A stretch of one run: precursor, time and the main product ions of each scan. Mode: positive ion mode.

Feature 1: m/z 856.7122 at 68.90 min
**>50%** 184.004
**<15%** 839.763, 838.906, 837.979

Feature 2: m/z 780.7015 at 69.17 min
**>50%** 535.525, 509.558, 507.505, 523.522, 521.511
**15-50%** 495.521, 563.567, 481.487, 537.573, 763.772, 549.529, 577.597
**<15%** 493.486, 763.095, 591.632, 339.254, 367.366, 451.497

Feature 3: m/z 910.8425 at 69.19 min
**>50%** 184.073, 820.762
**15-50%** 507.513, 479.480, 793.603, 892.904, 95.085, 850.863, 185.077, 225.979, 559.005, 135.120, 237.941
**<15%** 505.503

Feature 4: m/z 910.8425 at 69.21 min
**>50%** 893.877, 892.846, 507.550, 852.756
**15-50%** 825.777, 820.811, 441.307, 479.551, 805.805, 851.874, 635.728, 791.861, 469.434, 863.593, 777.785, 847.627, 850.724, 536.609, 875.851, 651.615, 891.901, 721.644, 563.567, 493.563, 625.521
**<15%** 562.464, 634.758, 763.593

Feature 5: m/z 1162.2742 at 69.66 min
**>50%** 581.741, 580.873
**15-50%** 582.647

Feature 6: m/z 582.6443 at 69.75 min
**>50%** 563.865
**<15%** 564.873

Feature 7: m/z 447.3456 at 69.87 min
**>50%** 289.043, 141.033
**15-50%** 307.120, 85.043, 99.031
**<15%** 148.928

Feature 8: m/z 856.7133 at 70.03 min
**>50%** 184.002
**15-50%** 599.586, 838.871, 600.595
**<15%** 837.898, 574.560, 573.622, 627.599, 628.744

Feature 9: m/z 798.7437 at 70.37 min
**>50%** 524.579, 525.591, 553.610, 552.583
**15-50%** 523.554, 551.598
**<15%** 496.527

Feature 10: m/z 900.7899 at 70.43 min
**>50%** 883.914, 578.665, 579.647
**15-50%** 626.660, 577.685, 627.669, 882.974, 552.646
**<15%** 601.655, 600.635, 553.623, 625.687, 551.642, 287.259, 313.305, 599.643, 865.882, 288.249

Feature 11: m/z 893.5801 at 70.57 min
**>50%** 519.547, 501.588
**<15%** 340.083, 875.923, 876.634, 874.971

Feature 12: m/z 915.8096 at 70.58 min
**>50%** 633.636, 632.630, 565.517, 659.512, 587.501, 184.074
**15-50%** 95.086, 615.515, 730.329, 857.592, 131.084, 700.188, 705.676, 158.945, 374.824, 208.164, 844.531, 192.176, 129.826

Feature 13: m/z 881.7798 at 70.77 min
**>50%** 624.579, 598.630, 600.559
**15-50%** 625.582, 599.563, 623.586, 597.545, 536.571, 601.571, 626.607
**<15%** 864.870, 535.579, 825.783, 863.967, 574.552, 596.551, 627.590, 652.636, 576.656, 602.605, 573.579, 575.544, 578.625, 595.607, 579.598, 823.904, 577.661

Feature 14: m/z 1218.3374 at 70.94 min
**>50%** 609.128, 609.788
**15-50%** 610.498

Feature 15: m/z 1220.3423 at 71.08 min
**>50%** 610.782, 609.789, 611.778
**15-50%** 608.826
**<15%** 612.782

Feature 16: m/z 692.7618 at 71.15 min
**>50%** 675.772
**15-50%** 674.823
**<15%** 370.377, 153.105

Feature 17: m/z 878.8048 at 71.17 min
**>50%** 578.602, 579.583
**15-50%** 605.629, 604.621, 577.598, 861.855
**<15%** 603.622

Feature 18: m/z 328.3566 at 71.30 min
**>50%** 310.336

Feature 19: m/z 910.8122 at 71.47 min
**>50%** 893.867, 564.592, 565.580, 653.592
**15-50%** 652.610, 627.562, 563.618, 626.552, 625.561, 611.560
**<15%** 651.635, 893.138, 610.556, 624.517, 628.584, 629.678, 609.546, 891.888, 312.211, 650.557

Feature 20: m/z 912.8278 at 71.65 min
**>50%** 895.898
**15-50%** 564.615, 565.605, 895.211
**<15%** 613.628, 563.643, 612.611, 627.618, 893.954, 579.570, 655.672, 628.678, 653.639, 315.343, 611.657, 656.728

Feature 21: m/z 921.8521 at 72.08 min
**>50%** 592.639, 593.719, 621.742, 903.943, 591.645, 904.959, 622.633, 865.920
**15-50%** 620.748, 639.675, 589.658, 594.708, 608.677, 637.730, 647.764, 579.598, 607.602, 312.212, 619.666, 633.669, 638.694, 605.694, 311.256, 606.715, 653.700, 655.726, 565.637, 651.710

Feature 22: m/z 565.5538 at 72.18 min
**>50%** 547.515, 309.279, 281.229, 548.475
**15-50%** 239.201, 253.280, 299.312, 505.427, 297.326, 169.096, 225.147, 313.035, 529.566, 507.484, 282.273, 155.125, 291.250
**<15%** 235.227, 140.958, 151.124, 263.218, 546.624, 519.545, 307.331, 197.220, 556.982, 325.322, 267.242

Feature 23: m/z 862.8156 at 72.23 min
**>50%** 594.652, 844.921, 296.330
**15-50%** 538.591, 184.073, 135.117, 418.358, 663.550, 619.127, 467.344, 157.925, 576.494, 93.874, 524.372, 467.784, 452.821, 296.262

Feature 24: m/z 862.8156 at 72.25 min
**>50%** 589.592, 563.607
**15-50%** 845.884, 577.563, 845.221
**<15%** 605.592, 604.591, 591.577, 844.132, 603.516

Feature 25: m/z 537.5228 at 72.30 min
**>50%** 281.247
**15-50%** 297.258, 225.164, 263.307, 155.086, 140.976, 239.255, 126.962, 169.192
**<15%** 113.122, 282.243, 183.178, 519.565, 99.123, 257.240, 123.041, 309.306

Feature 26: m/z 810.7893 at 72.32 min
**>50%** 184.073
**15-50%** 551.504, 537.494, 201.126, 523.473, 202.130, 383.977, 788.196
**<15%** 456.309, 527.947, 149.978, 92.988, 428.518

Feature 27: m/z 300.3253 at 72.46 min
**>50%** 282.301
**<15%** 283.233

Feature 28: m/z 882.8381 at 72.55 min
**>50%** 580.641, 581.604
**15-50%** 609.651, 608.673, 579.694
**<15%** 607.689, 552.615, 553.593, 551.580

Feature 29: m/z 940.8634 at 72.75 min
**>50%** 940.863
**15-50%** 109.100
**<15%** 95.086, 852.861, 250.249, 123.117, 883.616, 346.241, 806.520, 225.157, 395.855, 283.748, 160.177, 122.932, 122.936

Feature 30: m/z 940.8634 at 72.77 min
**>50%** 923.904
**15-50%** 591.682, 594.698, 595.684
**<15%** 593.709, 641.694, 655.753, 653.760, 639.667, 667.711, 565.628, 654.693

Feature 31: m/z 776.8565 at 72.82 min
**>50%** 759.857
**15-50%** 758.739
**<15%** 370.392

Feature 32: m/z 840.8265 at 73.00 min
**>50%** 822.974
**15-50%** 567.674, 566.574, 823.908, 780.723
**<15%** 539.632, 781.612, 822.080, 782.948, 793.782, 565.675, 553.617, 794.927, 655.606, 764.957, 595.895, 536.766, 769.158, 552.722, 752.943, 587.604, 184.107, 551.637, 581.633, 812.923, 742.829, 714.864, 588.871

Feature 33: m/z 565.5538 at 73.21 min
**>50%** 309.260, 548.616, 547.509, 281.202
**15-50%** 297.291, 310.273, 253.213, 282.252, 183.166, 325.337, 327.401, 112.949, 299.338, 127.098
**<15%** 141.034, 155.162, 239.180, 169.165, 505.471, 530.410

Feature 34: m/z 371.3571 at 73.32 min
**>50%** 244.221, 245.205, 259.180, 234.222, 289.295, 162.077, 148.066, 235.290
**15-50%** 353.367, 204.215, 288.295, 258.227, 135.049, 176.099, 260.252, 163.175, 147.044, 328.990, 261.267, 149.051, 136.004, 205.148, 190.146, 287.318, 247.251, 275.277, 217.153, 216.144

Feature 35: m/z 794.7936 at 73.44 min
**>50%** 479.517, 451.471, 353.318, 507.537
**15-50%** 381.357, 423.431, 409.415, 325.269, 437.504, 465.462, 493.504, 395.377, 367.351, 535.583
**<15%** 339.304, 521.554, 297.207, 311.356, 777.040

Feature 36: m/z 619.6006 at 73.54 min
**>50%** 363.437
**15-50%** 345.422, 373.449
**<15%** 219.270, 281.251, 319.397, 297.356, 601.814, 135.055, 197.202, 309.273, 289.323, 247.269, 193.201, 183.211, 179.122, 233.195, 151.044, 177.141, 169.136, 149.092, 293.339, 351.378, 165.170, 253.251, 141.146, 265.226, 353.402

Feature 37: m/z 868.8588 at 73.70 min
**>50%** 850.825, 616.779
**15-50%** 560.628, 615.878
**<15%** 841.012, 851.942, 559.629, 809.743, 808.882, 537.563, 829.914, 783.752, 613.634, 595.569, 826.822, 833.338, 587.730, 784.773, 860.042, 813.013, 810.922, 823.993, 614.931, 600.562

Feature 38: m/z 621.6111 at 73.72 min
**>50%** 604.673, 603.559
**15-50%** 565.320, 509.298, 561.454, 335.257
**<15%** 585.640, 575.741, 298.294, 559.798, 579.603, 352.299, 605.660, 281.354, 183.144, 299.311, 338.732, 566.422, 364.450, 455.161, 409.491, 562.667, 141.010, 243.189, 239.273, 266.258, 577.644, 507.750

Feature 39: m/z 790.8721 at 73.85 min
**>50%** 773.979, 773.053
**15-50%** 663.587, 592.885, 535.781, 605.691
**<15%** 534.708, 772.336, 552.411, 649.681, 744.900, 755.880, 730.857, 519.744, 782.039, 553.635, 296.367, 478.842

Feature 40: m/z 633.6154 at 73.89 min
**>50%** 615.635, 377.394
**15-50%** 616.687, 321.349
**<15%** 617.512, 247.201, 598.735, 295.188, 359.412, 179.065, 263.289, 293.212, 351.266, 169.205, 239.203, 328.360, 557.475, 352.231, 149.087, 251.263, 197.100, 410.379, 597.746, 573.614, 151.087, 577.633, 306.262

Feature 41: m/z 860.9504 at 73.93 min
**>50%** 843.914, 842.953
**<15%** 370.377, 590.845

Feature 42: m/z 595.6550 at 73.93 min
**>50%** 357.392, 356.389
**<15%** 352.394, 339.381, 338.379

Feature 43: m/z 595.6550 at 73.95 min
**>50%** 357.422, 356.414

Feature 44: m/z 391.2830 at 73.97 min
**>50%** 148.955, 279.140
**15-50%** 167.065, 113.049, 261.095
**<15%** 71.013, 109.068, 232.966, 374.445

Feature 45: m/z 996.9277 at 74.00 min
**>50%** 979.095, 649.738, 979.979
**<15%** 939.113, 601.512, 695.787, 955.076, 527.411, 909.860, 583.595, 740.653, 921.201, 723.786, 842.802, 926.844, 611.789, 602.677, 710.803, 784.943, 987.936, 961.925, 978.053, 714.791, 923.093, 309.265, 907.063, 739.768, 712.709

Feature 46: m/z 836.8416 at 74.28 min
**>50%** 479.499, 451.521, 423.446, 507.566
**15-50%** 395.392, 367.345, 535.583, 493.574
**<15%** 521.583, 563.657, 381.415, 465.565, 565.625, 339.354, 353.301, 549.657, 819.714, 537.574

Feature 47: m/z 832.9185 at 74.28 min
**>50%** 184.073
**15-50%** 832.930
**<15%** 185.077, 300.326, 186.076

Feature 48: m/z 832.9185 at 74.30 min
**>50%** 816.064, 814.892
**15-50%** 183.993, 281.135
**<15%** 355.346, 356.327, 578.012, 769.178, 561.729, 790.829, 801.043, 716.786, 300.368, 797.056, 575.555, 691.776, 241.251, 548.754, 557.424, 659.588, 366.328, 770.975, 562.786, 469.695, 591.728, 778.820, 536.855, 579.983

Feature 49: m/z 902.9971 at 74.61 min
**>50%** 886.129
**15-50%** 885.271, 603.734, 666.884
**<15%** 884.268, 665.989

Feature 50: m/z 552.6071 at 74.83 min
**>50%** 534.642, 535.644, 296.330
**15-50%** 496.410
**<15%** 297.304, 495.365, 497.422, 492.423

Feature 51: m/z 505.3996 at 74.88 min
**>50%** 487.465
**15-50%** 488.478, 497.044, 445.308
**<15%** 447.419, 459.486, 431.437, 417.232, 449.460, 309.792, 283.187

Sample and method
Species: Homo sapiens
MS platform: LTQ Orbitrap Velos
Study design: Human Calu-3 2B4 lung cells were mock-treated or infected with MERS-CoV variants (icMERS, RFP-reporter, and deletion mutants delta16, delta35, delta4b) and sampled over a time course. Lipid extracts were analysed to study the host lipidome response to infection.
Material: Calu-3 2B4 cells
Method: lipidomics, positive mode
Treatment: MERS-CoV delta4b mutant infection
Time: 18 hours
Dataset: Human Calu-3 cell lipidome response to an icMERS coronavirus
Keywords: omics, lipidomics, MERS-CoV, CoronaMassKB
